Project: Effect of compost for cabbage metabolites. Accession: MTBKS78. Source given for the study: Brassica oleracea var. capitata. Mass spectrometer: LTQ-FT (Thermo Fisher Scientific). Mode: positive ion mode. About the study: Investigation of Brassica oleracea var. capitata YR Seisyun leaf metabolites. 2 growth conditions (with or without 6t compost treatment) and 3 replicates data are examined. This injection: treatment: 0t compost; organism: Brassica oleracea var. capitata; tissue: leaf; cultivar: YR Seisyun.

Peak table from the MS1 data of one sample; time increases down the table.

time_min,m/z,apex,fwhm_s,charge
16.58,372.119,1.4e4,14,-
16.61,709.197,3.8e4,10,-
16.61,987.461,3.3e4,16,2
16.61,177.551,3.3e4,10,-
16.61,381.035,2.2e4,16,-
16.61,733.155,1.8e4,12,-
16.61,188.019,1.4e4,33,-
16.61,177.553,1.3e4,12,-
16.61,425.065,1.1e4,12,-
16.64,177.551,3.5e4,10,-
16.64,177.550,2.9e4,10,-
16.64,328.088,1.9e4,8,-
16.64,380.037,1.3e4,29,-
16.64,355.086,1.1e4,18,-
16.64,294.264,1.1e4,10,-
16.64,143.118,6.0e3,29,-
16.64,987.900,5.4e3,12,-
16.64,613.212,4.4e3,18,-
16.69,382.029,1.7e4,16,-
16.69,117.591,5.3e3,17,-
16.72,378.039,3.5e4,27,-
16.72,470.357,1.8e4,30,-
16.72,224.185,1.7e4,25,-
16.72,188.016,1.4e4,45,-
16.72,223.481,7.9e3,42,-
16.72,834.408,5.0e3,13,-
16.76,493.116,1.2e4,24,-
16.76,1121.730,9.7e3,15,-
16.76,1119.657,8.2e3,19,-
16.76,188.021,8.2e3,48,-
16.79,324.207,9.8e3,44,-
16.79,834.908,8.3e3,22,-
16.79,304.636,7.4e3,44,-
16.79,304.646,6.1e3,36,-
16.79,469.339,5.5e3,31,-
16.82,810.373,3.9e4,406,2
16.82,1146.752,1.7e4,13,-
16.82,495.114,9.2e3,19,-
16.82,199.029,8.6e3,21,-
16.86,266.232,3.6e4,29,1
16.86,811.918,2.7e4,26,-
16.86,1139.651,1.3e4,11,1
16.86,611.263,5.5e3,59,-
16.91,551.852,1.7e4,17,-
16.91,610.296,8.3e3,33,-
16.91,405.208,6.1e3,15,-
16.94,381.035,2.5e4,29,-
16.94,377.037,1.7e4,155,-
16.94,327.106,1.4e4,8,-
16.94,235.173,5.5e3,28,-
16.94,172.133,5.2e3,19,-
16.98,189.017,9.8e3,88,-
16.98,117.589,7.8e3,97,-
17.01,281.095,2.9e4,8,-
17.01,224.185,1.4e4,11,-
17.01,609.315,4.3e3,17,-
17.07,205.096,3.8e4,10,-
17.07,205.094,2.6e4,12,-
17.07,198.185,1.5e4,21,-
17.07,246.122,1.1e4,10,-
17.10,573.201,3.6e4,10,-
17.10,184.552,2.2e4,8,-
17.10,1101.766,8.0e3,44,-
17.14,249.206,3.7e4,8,-
17.14,957.108,1.8e4,12,-
17.14,653.183,1.5e4,10,-
17.14,233.051,9.8e3,23,-
17.18,1362.217,3.2e4,12,-
17.18,817.212,3.0e4,12,-
17.18,737.215,2.7e4,10,-
17.18,1101.619,2.2e4,19,-
17.18,324.207,1.4e4,33,-
17.18,207.159,1.4e4,24,-
17.18,408.594,9.5e3,9,-
17.18,117.590,7.9e3,54,-
17.21,184.554,4.0e4,8,-
17.21,408.575,3.7e4,12,-
17.21,834.182,3.1e4,14,-
17.21,834.155,2.3e4,14,1
17.21,408.588,2.1e4,9,-
17.21,897.078,2.0e4,10,-
17.21,408.579,1.9e4,12,-
17.21,951.048,1.6e4,11,-
17.21,233.043,1.5e4,23,-
17.21,184.558,1.3e4,11,-
17.21,195.087,1.2e4,25,-
17.24,249.206,3.7e4,11,-
17.24,233.048,2.5e4,23,-
17.24,1379.243,2.0e4,11,-
17.24,931.127,1.4e4,11,-
17.24,467.105,1.2e4,14,-
17.24,233.051,1.2e4,11,-
17.24,369.093,9.1e3,14,-
17.24,224.531,6.4e3,8,-
17.27,471.050,1.7e4,14,-
17.27,1102.621,1.6e4,18,-
17.27,198.185,1.5e4,18,-
17.27,466.070,1.5e4,14,-
17.27,466.117,7.8e3,12,-
17.31,1034.445,3.0e4,23,2
17.31,555.053,2.2e4,23,-
17.31,931.160,1.5e4,17,-
17.31,233.045,1.3e4,21,-
17.31,189.017,7.9e3,31,-
17.31,376.087,6.2e3,17,-
17.34,188.016,1.4e4,43,-
17.34,1074.366,1.3e4,11,-
17.38,266.232,3.6e4,9,-
17.42,224.185,1.6e4,15,-
17.42,378.016,5.0e3,21,-
17.45,469.352,3.2e4,8,-
17.45,811.876,5.9e3,37,-
17.49,420.148,1.4e4,8,-
17.49,1118.762,8.6e3,17,-
17.49,143.118,8.3e3,37,-
17.52,1147.753,1.4e4,13,-
17.52,1121.729,1.1e4,54,-
17.52,309.997,1.0e4,79,-
17.52,379.044,7.6e3,24,-
17.52,609.234,7.0e3,21,-
17.56,549.181,1.5e4,13,-
17.56,607.265,1.1e4,11,-
17.56,381.027,5.7e3,18,-
17.61,811.402,1.9e4,19,-
17.61,142.097,1.1e4,50,-
17.64,812.418,1.3e4,22,-
17.64,469.339,5.0e3,30,-
17.67,249.206,2.1e4,22,-
17.67,319.149,1.6e4,11,-
17.67,1124.604,8.2e3,16,-
17.67,493.117,8.2e3,24,-
17.70,224.185,1.8e4,28,-
17.70,188.019,1.4e4,51,-
17.74,1125.683,1.3e4,52,-
17.77,382.029,2.0e4,60,-
17.82,1146.752,2.0e4,33,-
17.82,207.159,7.6e3,20,-
17.85,469.353,3.4e4,28,-
17.85,811.919,3.0e4,102,-
17.85,470.357,2.0e4,55,-
17.85,198.185,9.9e3,11,-
17.89,381.035,2.1e4,13,-
17.89,249.206,1.9e4,27,-
17.89,380.022,1.7e4,87,-
17.89,188.019,1.5e4,49,-
17.89,189.018,9.6e3,26,-
17.89,1118.764,8.4e3,17,-
17.89,810.453,7.5e3,53,2
17.89,405.201,6.2e3,42,-
17.92,308.000,1.5e4,8,-
17.92,531.170,1.4e4,9,-
17.92,117.589,8.0e3,52,-
17.96,304.634,1.4e4,33,-
17.96,609.233,7.7e3,33,-
17.99,294.263,1.1e4,26,-
17.99,1140.652,9.6e3,42,-
17.99,405.447,8.7e3,74,-
17.99,559.362,7.6e3,46,-
18.08,391.284,9.3e3,67,-
18.08,199.029,6.9e3,17,-
18.08,540.593,5.8e3,21,-
18.08,559.341,4.3e3,13,-
18.11,378.039,3.8e4,74,-
18.11,610.273,1.5e4,43,-
18.11,641.270,1.1e4,72,-
18.17,404.155,3.5e4,8,-
18.17,406.164,3.4e4,11,-
18.17,224.185,1.6e4,9,-
18.17,811.904,1.4e4,23,-
18.17,1119.651,1.2e4,54,-
18.21,386.041,3.1e4,8,-
18.21,188.016,1.6e4,67,-
18.21,1139.652,1.4e4,38,-
18.21,294.263,1.3e4,12,-
18.21,308.000,9.5e3,24,-
18.25,381.035,2.5e4,32,-
18.25,610.296,1.3e4,23,-
18.25,405.196,1.0e4,79,-
18.25,189.018,9.5e3,28,-
18.28,189.015,1.1e4,46,-
18.28,811.440,5.7e3,30,-
18.31,339.114,1.9e4,10,-
18.31,294.264,1.2e4,52,-
18.34,694.233,3.9e4,7,-
18.34,947.381,2.9e4,14,-
18.34,169.551,1.5e4,8,-
18.37,355.099,2.5e4,19,-
18.37,979.966,1.4e4,11,-
18.37,409.071,1.1e4,8,-
18.37,810.954,7.0e3,18,-
18.39,612.208,2.5e4,70,-
18.39,223.485,1.2e4,31,-
18.39,304.645,6.5e3,10,-
18.42,159.076,2.2e4,7,-
18.42,249.206,1.7e4,11,-
18.42,189.017,1.1e4,28,-
18.42,198.185,9.5e3,14,-
18.45,159.077,1.1e4,7,-
18.45,612.289,9.8e3,80,-
18.49,610.274,1.6e4,25,-
18.49,406.153,7.0e3,37,-
18.49,117.590,6.8e3,15,-
18.49,391.284,6.6e3,16,-
18.52,142.097,8.6e3,11,-
18.54,387.127,2.6e4,7,-
18.54,470.356,1.9e4,11,-
18.54,495.113,1.7e4,20,-
18.54,493.116,1.3e4,32,-
18.54,811.877,6.6e3,13,-
18.58,388.254,3.1e4,8,-
18.58,700.249,2.9e4,8,-
18.58,249.206,1.6e4,14,-
18.58,551.853,1.5e4,23,-
18.58,188.019,1.3e4,27,-
18.61,381.035,2.2e4,25,-
18.61,1118.792,9.4e3,11,-
18.64,188.020,1.3e4,15,-
18.64,195.087,1.0e4,57,-
18.64,189.018,9.3e3,30,-
18.64,304.646,8.5e3,23,-
18.69,309.997,1.1e4,40,-
18.73,199.558,2.1e4,11,-
18.73,199.561,1.8e4,6,-
18.73,974.118,1.7e4,9,-
18.73,879.187,1.7e4,8,-
18.73,574.024,1.4e4,11,-
18.73,549.042,1.3e4,9,-
18.73,198.185,1.0e4,18,-
18.76,1049.451,2.5e4,11,2
18.76,382.029,2.0e4,37,-
18.76,249.206,1.8e4,13,-
18.76,380.037,1.5e4,35,-
18.76,1121.731,1.4e4,20,-
18.76,199.564,9.4e3,11,-
18.76,223.483,8.5e3,49,-
18.76,1118.764,6.9e3,36,1
18.82,224.185,1.5e4,24,-
18.86,188.019,1.4e4,20,-
18.86,376.020,5.0e3,26,-
18.91,369.114,2.7e4,13,-
18.94,369.109,1.7e4,11,-
18.94,199.029,7.4e3,31,-
18.98,308.000,1.1e4,43,-
18.98,188.021,6.8e3,34,-
19.01,541.280,1.5e4,57,-
19.01,391.284,9.6e3,50,-
19.01,207.159,8.4e3,13,-
19.01,223.482,7.6e3,20,-
19.01,540.593,5.8e3,16,-
19.04,376.042,3.7e4,368,-
19.07,358.095,2.7e4,9,-
19.07,249.206,1.5e4,15,-
19.07,495.113,1.4e4,19,-
19.07,1104.706,7.9e3,20,-
19.07,611.214,7.3e3,18,-
19.07,1120.653,6.0e3,32,-
19.07,559.363,5.8e3,21,-
19.12,224.186,1.6e4,17,-
19.12,198.185,1.3e4,37,-
19.12,189.017,1.0e4,26,-
19.12,405.447,7.3e3,24,-
19.16,381.035,2.3e4,19,-
19.16,382.029,1.8e4,15,-
19.16,195.088,1.0e4,23,-
19.19,249.206,1.5e4,17,-
19.23,188.016,1.5e4,53,-
19.23,188.019,1.3e4,56,-
19.23,469.348,9.0e3,33,-
19.23,199.029,8.9e3,21,-
19.23,1124.722,6.6e3,26,-
19.26,570.218,3.1e4,16,-
19.26,117.590,9.6e3,44,-
19.26,143.118,7.3e3,37,-
19.35,556.115,3.5e4,9,-
19.35,995.402,3.5e4,11,1
19.35,790.237,2.6e4,7,-
19.35,225.074,1.5e4,11,-
19.35,493.116,1.4e4,46,-
19.35,225.072,1.2e4,11,-
19.35,1123.595,8.6e3,22,-
19.38,1003.474,2.8e4,9,2
19.38,266.102,1.9e4,15,-
19.38,404.163,1.4e4,22,-
19.38,309.997,1.3e4,36,-
19.41,541.280,1.6e4,39,-
19.41,404.226,1.5e4,8,-
19.41,377.046,5.4e3,22,-
19.44,381.035,2.6e4,22,-
19.44,249.206,2.0e4,34,-
19.44,142.097,9.9e3,61,-
19.48,387.191,3.7e4,9,-
19.48,515.223,2.4e4,9,-
19.48,224.185,1.6e4,13,-
19.48,324.207,9.8e3,41,-
19.48,304.646,6.1e3,22,-
19.51,625.275,1.8e4,122,-
19.51,607.264,8.0e3,76,-
19.51,1101.763,5.7e3,22,-
19.51,189.019,5.3e3,24,-
19.56,812.420,1.1e4,12,-
19.56,1118.764,7.9e3,22,-
19.56,224.183,6.8e3,36,-
19.60,904.307,3.2e4,10,-
19.60,308.000,1.1e4,28,-
19.60,469.329,5.6e3,14,-
19.63,224.185,1.7e4,63,-
19.67,1146.753,2.3e4,81,-
19.67,1140.654,1.0e4,67,-
19.67,612.289,7.6e3,34,-
19.67,469.362,6.9e3,42,-
19.71,304.646,5.0e3,12,-
19.74,495.113,1.6e4,57,-
19.80,811.439,9.1e3,33,-
19.83,188.021,7.5e3,19,-
19.87,381.035,2.4e4,29,-
19.87,641.270,1.1e4,89,-
19.87,811.902,1.0e4,39,-
19.87,199.029,9.6e3,28,-
19.91,378.039,3.7e4,51,1
19.91,556.105,3.5e4,9,-
19.91,189.017,1.1e4,55,-
19.91,198.185,1.1e4,29,-
19.94,1104.706,9.5e3,17,-
19.94,378.017,8.5e3,29,-
19.94,172.133,5.9e3,20,-
19.94,609.318,4.3e3,20,-
19.98,610.210,1.4e4,52,1
19.98,308.000,1.3e4,44,-
20.03,382.029,2.0e4,74,-
20.03,188.019,1.6e4,47,-
20.03,239.212,9.8e3,33,-
20.03,540.592,7.8e3,29,-
20.07,1147.755,1.7e4,60,-
20.07,309.997,1.2e4,74,-
20.07,726.359,1.2e4,57,-
20.11,1102.622,8.5e3,108,-
20.11,377.046,8.4e3,24,-
20.15,387.127,1.5e4,9,-
20.15,142.097,1.1e4,19,-
20.15,834.406,9.0e3,94,-
20.18,249.206,1.7e4,16,-
20.18,223.486,1.0e4,19,-
20.18,559.363,7.6e3,19,-
20.22,559.341,8.3e3,21,-
20.22,540.605,7.6e3,17,-
20.27,188.016,1.7e4,12,-
20.27,812.417,1.0e4,31,-
20.31,610.273,2.3e4,49,-
20.31,189.018,9.5e3,61,-
20.31,235.173,7.6e3,68,-
20.35,381.035,2.7e4,14,-
20.38,249.206,1.7e4,41,-
20.38,252.217,1.0e4,20,-
20.38,236.186,7.8e3,14,-
20.42,531.170,3.0e4,11,-
20.42,470.356,2.8e4,65,-
20.42,142.097,9.0e3,14,-
20.42,117.591,7.0e3,18,-
20.45,399.120,1.7e4,11,-
20.45,198.185,1.1e4,16,-
20.45,143.118,8.4e3,24,-
20.50,251.083,3.3e4,11,-
20.50,495.114,1.7e4,61,-
20.50,251.081,1.7e4,11,-
20.50,811.902,1.5e4,29,-
20.50,811.877,7.8e3,50,-
20.54,188.019,1.4e4,51,-
20.57,380.037,1.6e4,29,-
20.57,294.264,1.3e4,79,-
20.57,612.289,9.3e3,52,-
20.57,223.488,8.2e3,23,-
20.61,199.029,8.2e3,27,-
20.64,654.259,2.6e4,18,-
20.64,438.135,1.4e4,12,-
20.64,308.000,1.4e4,18,-
20.64,224.185,1.3e4,25,-
20.64,607.264,8.6e3,12,-
20.68,188.020,1.3e4,20,-
20.68,1102.766,4.7e3,19,-
20.73,610.295,1.3e4,32,-
20.73,143.118,1.0e4,31,-
20.73,559.362,6.3e3,16,-
20.73,405.460,5.4e3,14,-
20.77,418.019,2.4e4,9,-
20.77,418.011,1.7e4,9,-
20.80,611.263,6.8e3,47,-
20.84,198.185,1.2e4,19,-
20.84,391.284,9.9e3,42,-
20.84,1101.736,6.0e3,14,-
20.87,610.305,1.1e4,147,-
20.91,540.594,6.0e3,16,-
20.96,308.112,3.3e4,7,-
20.96,188.016,1.6e4,49,-
20.96,609.234,6.4e3,57,-
20.99,189.018,1.1e4,72,-
21.02,437.156,2.5e4,7,-
21.02,304.646,6.4e3,24,-
21.05,839.215,3.4e4,8,-
21.05,540.928,5.6e3,23,-
21.09,188.020,1.4e4,35,-
